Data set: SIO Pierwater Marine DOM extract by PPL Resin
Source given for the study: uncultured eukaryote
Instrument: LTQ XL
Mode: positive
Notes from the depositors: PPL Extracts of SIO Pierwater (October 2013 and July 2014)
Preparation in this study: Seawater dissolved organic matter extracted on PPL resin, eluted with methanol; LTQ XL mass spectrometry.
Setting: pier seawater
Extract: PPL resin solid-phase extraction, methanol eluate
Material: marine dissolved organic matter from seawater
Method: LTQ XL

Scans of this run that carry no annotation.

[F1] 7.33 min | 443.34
mz & Relative \\
315.2720 & 4 \\
339.1843 & 4 \\
341.2274 & 5 \\
351.0955 & 4 \\
355.2870 & 5 \\
363.4234 & 4 \\
367.2235 & 9 \\
369.2722 & 15 \\
370.3698 & 4 \\
379.1758 & 7 \\
381.3164 & 6 \\
383.1344 & 24 \\
384.2388 & 7 \\
385.2009 & 3 \\
393.2380 & 9 \\
397.2782 & 8 \\
398.2950 & 4 \\
399.2641 & 23 \\
400.3412 & 5 \\
405.3324 & 4 \\
407.2588 & 17 \\
411.1938 & 100 \\
412.2407 & 12 \\
413.3683 & 4 \\
415.3346 & 10 \\
425.2255 & 75 \\
426.3084 & 20 \\
433.8307 & 3 \\

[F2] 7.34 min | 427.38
mz & Relative \\
293.2657 & 3 \\
295.1980 & 4 \\
299.2330 & 4 \\
309.2554 & 3 \\
325.3505 & 4 \\
335.2133 & 4 \\
339.3998 & 6 \\
349.2953 & 4 \\
351.2753 & 5 \\
353.2620 & 11 \\
354.2408 & 4 \\
363.3368 & 7 \\
365.2487 & 8 \\
367.2255 & 22 \\
368.3470 & 6 \\
377.2609 & 10 \\
381.3355 & 5 \\
383.3210 & 15 \\
384.3229 & 5 \\
391.2638 & 13 \\
395.2233 & 100 \\
396.3303 & 14 \\
397.3996 & 4 \\
399.3823 & 4 \\
400.3925 & 3 \\
409.2729 & 79 \\
410.3111 & 18 \\
418.0833 & 4 \\

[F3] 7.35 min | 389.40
mz & Relative \\
233.1986 & 4 \\
243.1776 & 5 \\
271.1989 & 4 \\
277.2248 & 4 \\
297.2399 & 4 \\
301.3573 & 6 \\
304.1454 & 4 \\
311.2776 & 6 \\
313.3254 & 6 \\
315.2804 & 17 \\
325.2957 & 4 \\
327.3934 & 9 \\
329.1541 & 24 \\
330.2953 & 7 \\
331.3409 & 9 \\
339.3206 & 7 \\
343.2507 & 9 \\
344.3251 & 6 \\
345.3687 & 38 \\
346.3917 & 5 \\
353.3113 & 9 \\
357.2915 & 100 \\
358.2929 & 19 \\
360.1313 & 6 \\
361.2339 & 10 \\
371.3125 & 67 \\
372.3700 & 17 \\
375.2569 & 4 \\

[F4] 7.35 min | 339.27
mz & Relative \\
155.1536 & 5 \\
194.2394 & 5 \\
239.1519 & 7 \\
243.1917 & 5 \\
249.1587 & 7 \\
251.2000 & 6 \\
253.8247 & 4 \\
255.0966 & 5 \\
261.2599 & 5 \\
265.2283 & 18 \\
277.2053 & 7 \\
279.2593 & 34 \\
283.1226 & 7 \\
287.9208 & 4 \\
293.2175 & 13 \\
295.2369 & 16 \\
297.1901 & 7 \\
305.2560 & 5 \\
307.2578 & 76 \\
308.3604 & 8 \\
309.2931 & 12 \\
311.2814 & 20 \\
321.2512 & 100 \\
322.3010 & 9 \\
324.3003 & 24 \\
325.2839 & 4 \\
329.8592 & 5 \\
330.7997 & 6 \\

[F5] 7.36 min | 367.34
mz & Relative \\
223.1902 & 3 \\
233.1799 & 20 \\
239.2576 & 4 \\
261.2213 & 3 \\
265.2524 & 3 \\
267.1640 & 4 \\
277.2290 & 5 \\
279.2319 & 8 \\
281.2682 & 4 \\
291.2831 & 10 \\
293.2819 & 22 \\
302.6785 & 3 \\
303.3273 & 5 \\
305.3253 & 10 \\
307.1680 & 39 \\
309.2864 & 6 \\
317.3351 & 8 \\
321.1584 & 10 \\
322.2927 & 5 \\
323.2453 & 17 \\
331.3348 & 13 \\
335.1774 & 100 \\
336.3859 & 3 \\
339.4064 & 4 \\
349.2870 & 59 \\
350.3022 & 9 \\
351.3186 & 4 \\
358.6834 & 5 \\

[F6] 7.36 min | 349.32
mz & Relative \\
215.1958 & 10 \\
221.2191 & 5 \\
245.2529 & 6 \\
247.2446 & 7 \\
261.1861 & 12 \\
262.1882 & 6 \\
263.1422 & 7 \\
271.2471 & 7 \\
273.0302 & 6 \\
275.1981 & 18 \\
276.2979 & 6 \\
277.1728 & 5 \\
279.3429 & 5 \\
285.2653 & 5 \\
287.2390 & 6 \\
289.3224 & 28 \\
291.2722 & 6 \\
299.2893 & 9 \\
303.1865 & 10 \\
305.2073 & 21 \\
313.3875 & 10 \\
317.1672 & 100 \\
318.2272 & 9 \\
319.2670 & 8 \\
321.3488 & 15 \\
331.2620 & 83 \\
332.2620 & 12 \\
334.2446 & 4 \\

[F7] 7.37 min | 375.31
mz & Relative \\
259.1857 & 5 \\
269.2354 & 5 \\
271.2168 & 4 \\
273.1834 & 6 \\
277.2516 & 6 \\
283.1084 & 6 \\
287.2128 & 6 \\
297.2599 & 4 \\
299.3474 & 7 \\
301.1993 & 18 \\
302.3190 & 5 \\
303.2426 & 5 \\
313.3022 & 14 \\
315.2350 & 30 \\
316.1803 & 4 \\
317.3465 & 5 \\
325.2355 & 12 \\
329.2562 & 14 \\
331.2480 & 36 \\
337.3664 & 5 \\
339.2946 & 12 \\
340.3601 & 4 \\
343.2430 & 100 \\
344.1150 & 4 \\
345.2100 & 7 \\
347.2229 & 15 \\
357.2446 & 82 \\
358.2250 & 19 \\

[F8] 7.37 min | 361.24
mz & Relative \\
215.2307 & 7 \\
229.1707 & 7 \\
233.1216 & 10 \\
235.0372 & 5 \\
250.1203 & 7 \\
255.1460 & 5 \\
260.2217 & 6 \\
273.1397 & 7 \\
275.1135 & 5 \\
276.0782 & 4 \\
277.0738 & 4 \\
279.2323 & 4 \\
287.1999 & 29 \\
299.2753 & 10 \\
301.2839 & 47 \\
303.1652 & 7 \\
305.3067 & 5 \\
315.1949 & 15 \\
316.7224 & 6 \\
317.3917 & 18 \\
319.3004 & 7 \\
325.3022 & 8 \\
329.2111 & 100 \\
331.3234 & 9 \\
333.3962 & 28 \\
334.2332 & 5 \\
343.2686 & 53 \\
344.2498 & 17 \\

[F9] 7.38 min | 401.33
mz & Relative \\
242.2003 & 4 \\
246.3044 & 6 \\
249.1912 & 4 \\
271.0769 & 4 \\
282.8458 & 4 \\
299.7380 & 4 \\
310.7016 & 5 \\
325.1978 & 6 \\
327.2657 & 7 \\
328.3264 & 7 \\
333.2952 & 4 \\
337.2860 & 8 \\
339.2928 & 4 \\
341.1545 & 20 \\
342.3568 & 10 \\
355.3130 & 6 \\
356.2737 & 4 \\
357.2406 & 16 \\
358.2654 & 9 \\
363.2581 & 4 \\
365.2784 & 11 \\
366.3483 & 7 \\
369.2598 & 100 \\
370.2912 & 25 \\
373.2718 & 10 \\
374.2920 & 6 \\
383.2524 & 63 \\
384.2500 & 20 \\

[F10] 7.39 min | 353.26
mz & Relative \\
190.8279 & 4 \\
216.0754 & 5 \\
219.1833 & 9 \\
221.1967 & 6 \\
233.2936 & 4 \\
249.2876 & 12 \\
251.1306 & 5 \\
265.2039 & 18 \\
277.3186 & 10 \\
279.1395 & 20 \\
289.1537 & 7 \\
291.1748 & 8 \\
293.1362 & 36 \\
294.1475 & 4 \\
295.2300 & 10 \\
303.1610 & 10 \\
307.3011 & 13 \\
308.2791 & 5 \\
309.2144 & 8 \\
310.0902 & 5 \\
311.2563 & 5 \\
317.0901 & 8 \\
321.2463 & 100 \\
322.3214 & 4 \\
323.2415 & 6 \\
325.3100 & 16 \\
335.2929 & 60 \\
336.2036 & 5 \\

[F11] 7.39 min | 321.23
mz & Relative \\
173.1054 & 4 \\
215.0337 & 4 \\
219.2492 & 3 \\
229.2191 & 8 \\
233.2509 & 9 \\
235.1698 & 6 \\
243.2695 & 5 \\
247.2990 & 13 \\
248.1875 & 4 \\
249.1638 & 4 \\
251.2164 & 4 \\
259.1115 & 11 \\
261.1357 & 31 \\
262.1259 & 20 \\
264.2789 & 4 \\
265.1765 & 6 \\
271.1388 & 10 \\
275.2203 & 10 \\
276.2184 & 8 \\
277.1741 & 23 \\
279.2893 & 6 \\
289.1965 & 100 \\
290.1548 & 4 \\
291.2301 & 4 \\
293.3495 & 32 \\
303.2404 & 65 \\
304.3698 & 10 \\
305.2726 & 4 \\

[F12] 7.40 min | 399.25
mz & Relative \\
226.2184 & 7 \\
227.1750 & 3 \\
239.2042 & 4 \\
267.2635 & 3 \\
295.2385 & 5 \\
297.3190 & 6 \\
299.2364 & 6 \\
307.1866 & 4 \\
311.2289 & 5 \\
323.2354 & 7 \\
324.2724 & 4 \\
325.2896 & 20 \\
335.3601 & 10 \\
337.3380 & 5 \\
339.2122 & 33 \\
349.1983 & 10 \\
353.3633 & 10 \\
355.2657 & 16 \\
356.3673 & 4 \\
357.3655 & 3 \\
361.2923 & 5 \\
362.4455 & 4 \\
363.3078 & 17 \\
367.1879 & 100 \\
368.3410 & 6 \\
371.3582 & 5 \\
381.1983 & 75 \\
382.3473 & 14 \\
